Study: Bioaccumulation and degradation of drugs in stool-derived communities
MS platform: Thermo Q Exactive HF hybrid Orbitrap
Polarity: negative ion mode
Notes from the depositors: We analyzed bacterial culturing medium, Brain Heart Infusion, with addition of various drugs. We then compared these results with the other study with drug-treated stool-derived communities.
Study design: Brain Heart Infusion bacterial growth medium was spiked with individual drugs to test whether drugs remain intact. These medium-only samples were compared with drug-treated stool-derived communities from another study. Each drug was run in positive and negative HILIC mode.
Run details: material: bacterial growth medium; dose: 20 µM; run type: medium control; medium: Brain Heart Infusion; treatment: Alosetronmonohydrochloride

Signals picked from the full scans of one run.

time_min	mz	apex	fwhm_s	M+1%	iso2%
2.74	371.121	5.0e5	2	-	-
2.74	357.251	4.7e5	4	17	-
2.74	241.130	4.1e5	2	-	-
2.74	374.119	3.6e5	2	-	-
2.74	160.061	3.6e5	3	-	-
2.74	296.102	3.4e5	2	-	-
2.74	478.191	3.4e5	2	-	-
2.74	476.215	2.8e5	2	-	-
2.74	323.121	2.8e5	2	-	-
2.74	566.751	2.6e5	2	-	-
2.74	352.064	2.5e5	2	-	-
2.74	410.106	2.3e5	2	-	-
2.74	314.136	2.3e5	3	-	-
2.74	213.088	2.2e5	3	-	-
2.74	360.051	1.8e5	2	-	-
2.74	204.087	1.8e5	4	-	-
2.74	295.006	1.7e5	2	-	-
2.74	420.199	1.7e5	5	-	-
2.74	91.050	1.7e5	3	-	-
2.74	262.086	1.5e5	2	-	-
2.74	192.073	1.4e5	4	-	-
2.74	91.051	1.4e5	2	-	-
2.75	210.088	1.3e6	2	-	-
2.75	308.125	9.1e5	2	-	-
2.75	560.258	6.2e5	2	22	-
2.75	361.173	3.2e5	4	-	-
2.75	657.322	3.2e5	2	-	-
2.75	359.194	2.9e5	8	-	-
2.75	216.099	2.7e5	4	-	-
2.75	541.263	2.6e5	3	-	-
2.75	261.099	2.6e5	2	-	-
2.75	351.141	2.3e5	3	-	-
2.75	324.120	2.1e5	2	-	-
2.75	488.236	1.6e5	7	-	-
2.75	184.109	1.4e5	2	-	-
2.75	571.300	1.3e5	2	-	-
2.76	209.066	1.2e6	3	-	-
2.76	685.319	9.0e5	3	74	-
2.76	341.109	4.6e5	2	-	-
2.76	506.273	3.5e5	3	-	-
